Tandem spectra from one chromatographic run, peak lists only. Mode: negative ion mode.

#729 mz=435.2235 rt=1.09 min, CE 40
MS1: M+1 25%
No.|mz|RelativeIntensity
1|51.9162|3
2|71.0142|5
3|84.8839|3
4|86.9557|4
5|103.0361|3
6|161.0446|5
7|202.0789|100
8|203.0823|13
9|233.1222|4
10|275.2809|3
11|389.2191|17
12|435.2225|20

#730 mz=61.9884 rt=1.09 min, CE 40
No.|mz|RelativeIntensity
1|61.9884|100

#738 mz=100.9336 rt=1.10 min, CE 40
No.|mz|RelativeIntensity
1|83.9309|1
2|100.9336|100

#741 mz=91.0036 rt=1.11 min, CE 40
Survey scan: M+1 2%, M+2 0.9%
No.|mz|RelativeIntensity
1|44.9982|100

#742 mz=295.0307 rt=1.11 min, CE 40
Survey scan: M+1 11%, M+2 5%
No.|mz|RelativeIntensity
1|59.0138|59
2|103.0037|100
3|202.0787|9

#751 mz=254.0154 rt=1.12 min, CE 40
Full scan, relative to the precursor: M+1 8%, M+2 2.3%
No.|mz|RelativeIntensity
1|61.9884|100
2|202.0789|6

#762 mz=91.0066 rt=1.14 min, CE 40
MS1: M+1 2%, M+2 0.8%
No.|mz|RelativeIntensity
1|44.9982|97
2|46.0016|100

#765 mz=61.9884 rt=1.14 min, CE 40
No.|mz|RelativeIntensity
1|61.9884|100

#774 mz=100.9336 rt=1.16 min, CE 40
No.|mz|RelativeIntensity
1|83.9311|1
2|100.9336|100

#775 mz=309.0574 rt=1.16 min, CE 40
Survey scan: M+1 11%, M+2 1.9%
No.|mz|RelativeIntensity
1|61.9884|100
2|202.0790|6

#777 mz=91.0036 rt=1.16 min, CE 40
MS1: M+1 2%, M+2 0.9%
No.|mz|RelativeIntensity
1|44.9982|100

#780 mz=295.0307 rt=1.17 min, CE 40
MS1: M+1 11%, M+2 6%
No.|mz|RelativeIntensity
1|59.0138|54
2|103.0037|100
3|202.0789|11

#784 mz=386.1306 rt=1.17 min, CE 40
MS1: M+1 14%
No.|mz|RelativeIntensity
1|61.9884|100
2|161.0820|4
3|202.0790|15

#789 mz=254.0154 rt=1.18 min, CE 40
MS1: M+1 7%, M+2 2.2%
No.|mz|RelativeIntensity
1|61.9884|100
2|202.0788|6

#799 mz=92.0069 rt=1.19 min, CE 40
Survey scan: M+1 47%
No.|mz|RelativeIntensity
1|44.9982|90
2|46.0015|100

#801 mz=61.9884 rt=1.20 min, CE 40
No.|mz|RelativeIntensity
1|61.9884|100

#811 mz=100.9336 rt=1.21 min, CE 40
No.|mz|RelativeIntensity
1|83.9309|1
2|100.9336|100

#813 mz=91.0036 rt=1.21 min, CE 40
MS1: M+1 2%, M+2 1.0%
No.|mz|RelativeIntensity
1|44.9982|100

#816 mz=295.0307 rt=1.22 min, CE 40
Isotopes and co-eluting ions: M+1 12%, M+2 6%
No.|mz|RelativeIntensity
1|59.0138|55
2|103.0037|100
3|202.0790|14

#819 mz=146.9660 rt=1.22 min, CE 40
No.|mz|RelativeIntensity
1|61.9884|100
2|102.9315|10
3|146.9661|7

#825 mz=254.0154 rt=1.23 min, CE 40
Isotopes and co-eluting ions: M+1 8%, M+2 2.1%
No.|mz|RelativeIntensity
1|61.9884|100
2|202.0788|5

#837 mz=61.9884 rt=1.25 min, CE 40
No.|mz|RelativeIntensity
1|61.9884|100

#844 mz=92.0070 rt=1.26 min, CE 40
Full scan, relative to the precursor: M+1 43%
No.|mz|RelativeIntensity
1|44.9982|92
2|46.0016|100

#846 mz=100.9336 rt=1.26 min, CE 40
No.|mz|RelativeIntensity
1|83.9311|1
2|100.9336|100

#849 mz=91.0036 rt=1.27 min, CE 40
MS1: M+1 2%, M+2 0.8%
No.|mz|RelativeIntensity
1|44.9982|100

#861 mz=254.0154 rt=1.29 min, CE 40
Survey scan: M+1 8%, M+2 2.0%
No.|mz|RelativeIntensity
1|61.9884|100
2|202.0790|7

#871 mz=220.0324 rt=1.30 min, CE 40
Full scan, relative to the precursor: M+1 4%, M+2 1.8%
No.|mz|RelativeIntensity
1|61.9884|100
2|202.0788|14

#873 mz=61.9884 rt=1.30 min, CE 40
No.|mz|RelativeIntensity
1|61.9884|100

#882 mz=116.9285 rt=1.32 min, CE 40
No.|mz|RelativeIntensity
1|73.0295|8
2|99.0089|1
3|99.9258|13
4|116.9286|100

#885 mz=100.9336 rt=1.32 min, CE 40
No.|mz|RelativeIntensity
1|83.9309|1
2|100.9336|100

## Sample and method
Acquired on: Thermo Orbitrap Exploris 240
Study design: Gastrolobium bilobum plants were studied to find the biosynthetic pathway leading to fluoroacetate. Plants were grown with or without sodium fluoride or fed 13C-labelled precursors, and different tissues were extracted and analysed by untargeted HILIC LC-MS.
Run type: pooled QC
This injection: treatment factor: No Treatment; chromatography: HILIC; Acquity BEH (50 mm length × 2.1 mm i.d. 1.7 µm particle size); material: Plant
Data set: Untargeted analysis of Gastrolobium bilobum
